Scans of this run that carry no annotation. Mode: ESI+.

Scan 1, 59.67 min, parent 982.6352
268.114 46
355.130 44
370.872 33
374.056 37
429.029 29
445.262 30
519.128 47
578.341 30
595.246 39
669.041 54
788.699 100
799.612 31
841.880 32
964.962 68

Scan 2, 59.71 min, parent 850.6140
95.085 4
109.100 3
119.085 2
124.999 3
184.072 100
185.076 4
421.362 3
422.367 6
423.374 3
709.600 11

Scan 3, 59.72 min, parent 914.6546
184.027 100
507.484 11
550.349 24
586.507 13
604.401 25
630.423 10
720.696 13
729.577 15
731.767 11
789.881 12
853.731 17
854.711 49
855.670 53
896.679 19

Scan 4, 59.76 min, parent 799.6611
183.967 100
184.968 10
631.642 2
657.645 2
658.577 4
659.583 24
676.570 5
740.508 2
741.530 5
757.510 9
781.696 5
782.672 16

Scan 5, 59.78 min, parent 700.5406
227.136 2
237.055 2
239.183 2
293.225 10
311.230 17
355.274 100
364.249 5
427.280 14
559.574 12
623.534 7
665.657 3
682.594 2
683.548 32

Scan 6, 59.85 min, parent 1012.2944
281.094 22
282.065 20
341.058 9
355.084 48
355.993 10
371.018 15
429.040 51
430.195 28
445.162 12
446.155 8
503.187 37
504.183 19
964.077 100
978.407 24

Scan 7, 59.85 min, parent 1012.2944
266.973 12
281.056 35
341.079 24
355.054 45
371.079 13
429.104 66
445.199 14
503.152 69
519.226 4
741.528 5
947.241 6
963.205 100
976.732 6
977.390 38

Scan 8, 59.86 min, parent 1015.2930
280.957 16
282.036 17
341.083 12
430.169 37
431.100 26
503.181 15
504.164 27
505.153 26
521.314 13
623.650 13
965.169 21
966.295 100
979.673 15
980.601 11

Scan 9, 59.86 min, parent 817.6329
124.999 4
184.072 100
185.076 30
186.076 21
187.080 2

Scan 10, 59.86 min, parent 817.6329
184.037 100
185.041 38
186.031 21
187.048 2
758.683 4
795.806 3

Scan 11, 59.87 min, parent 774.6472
183.999 100
185.043 10
237.026 13
237.993 2
390.321 4
478.311 4
496.321 29
605.525 13
632.640 3
633.655 24
650.659 13
651.720 2
731.434 4
756.656 11

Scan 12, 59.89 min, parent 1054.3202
255.114 14
264.883 7
313.319 7
406.030 6
415.257 11
433.282 100
433.919 12
471.224 9
505.169 24
645.388 23
671.450 8
814.867 12
911.788 7
1037.953 29

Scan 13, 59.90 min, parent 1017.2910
283.036 16
358.124 22
370.994 15
431.014 62
432.069 20
434.049 18
504.131 17
505.149 17
506.121 63
507.183 18
967.035 33
967.681 21
968.345 100
982.302 39

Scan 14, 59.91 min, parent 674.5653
287.184 3
313.210 5
327.244 18
353.262 20
361.236 3
387.241 12
639.544 17
657.540 100

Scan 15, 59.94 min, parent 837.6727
184.034 72
652.694 9
653.558 2
654.617 21
696.660 3
777.668 9
778.574 100
779.359 7
819.764 18

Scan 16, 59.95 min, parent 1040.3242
281.071 68
341.084 34
355.087 40
356.118 52
371.224 25
429.169 96
430.091 58
446.224 25
503.226 80
504.123 76
756.428 20
840.290 19
964.233 100
978.417 50

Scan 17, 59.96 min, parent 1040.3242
267.028 16
281.060 42
340.935 35
355.109 63
371.142 9
415.032 8
428.434 10
429.084 100
445.114 28
503.065 96
519.147 12
963.221 41
977.284 26
1021.834 12

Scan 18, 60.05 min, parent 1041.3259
282.021 40
340.924 35
355.043 100
356.057 53
357.013 35
371.166 45
372.092 42
429.132 91
430.090 34
432.050 50
504.125 44
505.105 42
980.579 43
1025.853 53

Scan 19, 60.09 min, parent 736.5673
184.072 100
185.076 25
186.076 12
736.563 5

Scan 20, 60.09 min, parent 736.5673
183.998 100
184.984 27
185.963 12
612.634 14
718.578 2

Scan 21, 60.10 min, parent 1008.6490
313.201 5
402.260 20
404.299 5
629.383 6
647.440 5
669.479 9
698.189 6
724.956 6
727.546 100
814.639 52
821.776 6
949.636 7
986.064 9
990.702 44

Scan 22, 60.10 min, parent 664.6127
552.372 3
607.406 3
608.413 21
628.655 6
629.597 3
646.652 100
647.568 10

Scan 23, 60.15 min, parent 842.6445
184.018 100
185.016 25
185.993 10
495.503 2
656.701 2
657.590 34
701.679 3
783.628 8
799.531 4
824.653 4
842.634 4

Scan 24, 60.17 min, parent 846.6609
184.011 39
562.503 3
659.640 5
661.592 100
684.609 19
703.658 4
705.600 49
706.472 6
723.684 3
787.532 29
788.693 31
803.512 35
804.817 3
828.566 23

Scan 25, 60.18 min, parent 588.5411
250.307 3
262.234 88
263.037 4
280.336 7
313.371 10
314.259 20
315.287 15
319.305 3
326.363 3
327.221 2
553.516 39
558.646 18
570.597 100
571.536 27

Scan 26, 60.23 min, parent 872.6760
183.983 15
210.228 4
504.248 3
686.669 2
687.619 100
710.627 2
731.572 25
812.626 3
813.574 6
814.651 19
829.689 4
854.559 9
855.714 4

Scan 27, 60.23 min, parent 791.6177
124.999 4
184.072 100
185.076 32
186.076 22
187.080 3

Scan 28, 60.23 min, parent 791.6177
184.010 100
185.008 36
186.026 28
187.086 5
606.672 5
650.588 4
748.658 2

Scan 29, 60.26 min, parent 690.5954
95.085 3
135.115 4
136.933 3
151.947 3
184.072 100
227.037 3
356.078 3
361.020 4
362.023 3
363.021 8
365.295 3
474.184 3
553.874 3
655.563 3

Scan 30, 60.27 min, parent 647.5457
297.182 6
298.200 12
299.213 7
313.227 24
314.224 43
315.234 46
316.236 42
317.216 27
372.283 8
373.238 7
389.302 12
390.286 29
391.266 26
629.576 100

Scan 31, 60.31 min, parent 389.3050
121.034 13
130.998 9
135.034 11
145.032 9
185.027 15
201.091 10
203.164 10
215.094 13
217.117 13
297.174 100
315.249 49
333.216 9
353.280 10
371.252 30

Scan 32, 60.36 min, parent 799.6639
184.039 74
657.632 8
658.609 100
659.392 4
781.670 16

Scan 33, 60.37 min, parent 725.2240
361.318 22
362.291 24
364.274 100
365.297 79
366.013 8
374.340 11
438.249 12
440.414 9
559.454 10
576.501 16
601.480 14
624.606 18
679.812 10
707.577 40

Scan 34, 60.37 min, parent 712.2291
155.960 2
266.283 57
294.314 100
318.134 2
404.201 2
549.680 2
685.186 3

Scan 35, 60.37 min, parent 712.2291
266.257 40
294.287 100
295.082 2
365.272 12
367.403 5
429.142 8
439.402 9
467.430 3
593.224 6
653.572 2
677.618 5
694.586 4
695.598 23

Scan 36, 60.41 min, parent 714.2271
185.056 13
266.326 33
267.318 14
294.276 86
296.361 30
309.381 14
413.208 16
431.273 33
459.208 18
525.662 14
573.701 75
655.550 21
696.256 38
697.596 100

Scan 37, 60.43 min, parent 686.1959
149.044 32
221.083 44
225.042 34
341.015 35
343.014 38
355.068 65
356.069 29
357.065 69
359.026 83
360.026 47
361.024 90
429.085 43
430.087 38
431.084 100

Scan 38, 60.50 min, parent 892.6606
183.989 100
184.988 27
186.108 8
262.027 6
288.108 16
583.505 4
606.479 3
707.694 48
810.634 9
832.781 3
833.639 3
874.588 4

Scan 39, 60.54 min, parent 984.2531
266.965 34
280.961 64
341.064 58
355.044 100
356.036 30
356.969 52
371.145 71
373.141 40
429.058 60
430.092 29
431.120 45
445.134 63
446.102 51
447.104 41

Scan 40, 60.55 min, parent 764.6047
184.010 100
185.015 33
186.023 11
467.273 3
491.373 3
575.577 3
623.573 13
640.603 2

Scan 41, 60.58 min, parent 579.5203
239.157 44
240.168 51
241.167 18
247.202 23
248.170 31
265.189 87
266.214 100
267.197 56
313.232 22
314.226 35
315.258 32
322.250 27
323.273 17
505.478 16

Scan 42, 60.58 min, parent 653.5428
293.191 26
297.190 27
311.186 89
315.221 20
339.286 39
355.261 42
356.292 49
371.344 27
385.241 41
407.271 36
408.303 60
548.492 64
579.607 21
635.572 100

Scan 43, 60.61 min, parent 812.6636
183.990 100
185.003 11
627.507 4
671.666 4
752.558 8
753.540 7
793.785 2
794.697 19

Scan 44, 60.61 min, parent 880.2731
163.059 3
184.072 5
223.062 4
237.078 100
238.078 25
239.074 24
311.096 4
312.095 2

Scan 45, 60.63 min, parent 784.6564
183.987 9
604.584 9
622.596 2
641.560 7
642.654 13
643.593 100
644.271 4
725.547 14
766.635 40

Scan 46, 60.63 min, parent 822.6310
184.049 100
554.470 2
582.535 9
638.716 2
639.580 4
681.632 56
762.604 58
763.597 57
764.463 2

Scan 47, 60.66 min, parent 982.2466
266.986 57
281.084 47
282.055 37
341.077 55
342.047 50
355.003 100
356.105 68
371.158 82
372.095 59
429.139 73
430.176 74
445.193 89
446.172 68
520.205 34

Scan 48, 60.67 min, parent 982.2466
248.976 6
266.957 27
280.962 54
297.068 10
298.976 10
324.964 8
340.906 60
354.989 96
371.110 82
415.030 5
429.104 63
445.058 100
502.954 12
519.187 27

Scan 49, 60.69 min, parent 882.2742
163.060 6
184.072 13
223.061 3
225.056 2
237.078 100
238.078 43
239.074 58
240.075 9
241.070 3
311.094 3
313.095 6
314.098 2
464.493 2

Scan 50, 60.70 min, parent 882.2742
237.062 10
238.082 6
239.123 6
831.229 2
832.517 16
833.251 100
833.867 3

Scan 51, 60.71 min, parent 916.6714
184.017 100
552.259 32
554.468 19
586.447 31
604.575 57
630.606 12
731.675 14
733.723 29
789.676 18
856.624 16
857.476 11
863.542 12
898.648 30
916.665 24

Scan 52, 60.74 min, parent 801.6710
183.990 100
185.016 21
186.054 6
783.810 21

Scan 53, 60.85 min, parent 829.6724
184.039 100
185.075 2
465.336 15
646.627 4
770.641 23
786.573 4
811.671 27

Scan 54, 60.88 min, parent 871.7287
184.076 27
573.572 5
684.820 8
686.529 100
688.594 14
730.614 5
773.685 6
811.733 9
812.541 46
813.594 39
829.736 10
835.776 7
853.683 22
854.649 23

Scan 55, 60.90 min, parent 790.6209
124.999 3
184.072 100
185.076 25
186.077 11

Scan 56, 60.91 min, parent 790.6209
183.994 100
184.983 33
185.989 20
491.436 5
605.573 27
649.559 3
772.697 13
773.677 3

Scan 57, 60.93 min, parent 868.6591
184.008 100
185.026 24
185.980 7
683.613 35
685.733 2
809.524 11
850.885 3

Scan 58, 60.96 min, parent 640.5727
313.254 4
314.223 3
315.226 3
339.239 34
340.247 72
341.245 47
365.362 4
366.334 4
367.410 3
423.410 2
605.500 91
622.605 15
623.522 100
624.338 3

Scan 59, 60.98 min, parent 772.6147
184.017 96
532.469 6
630.677 5
631.615 100
713.642 3
754.658 22

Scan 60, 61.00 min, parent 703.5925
183.969 100
266.824 2
268.099 2
327.184 2
328.008 2
339.324 4
340.307 5
364.312 18
365.211 18
685.567 18
686.563 3

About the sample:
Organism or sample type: Mus musculus
Run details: method: LC-MS/MS lipidomics, HSS T3 column, Velos Orbitrap, positive mode; material: lung; strain: C57BL/6J
Project: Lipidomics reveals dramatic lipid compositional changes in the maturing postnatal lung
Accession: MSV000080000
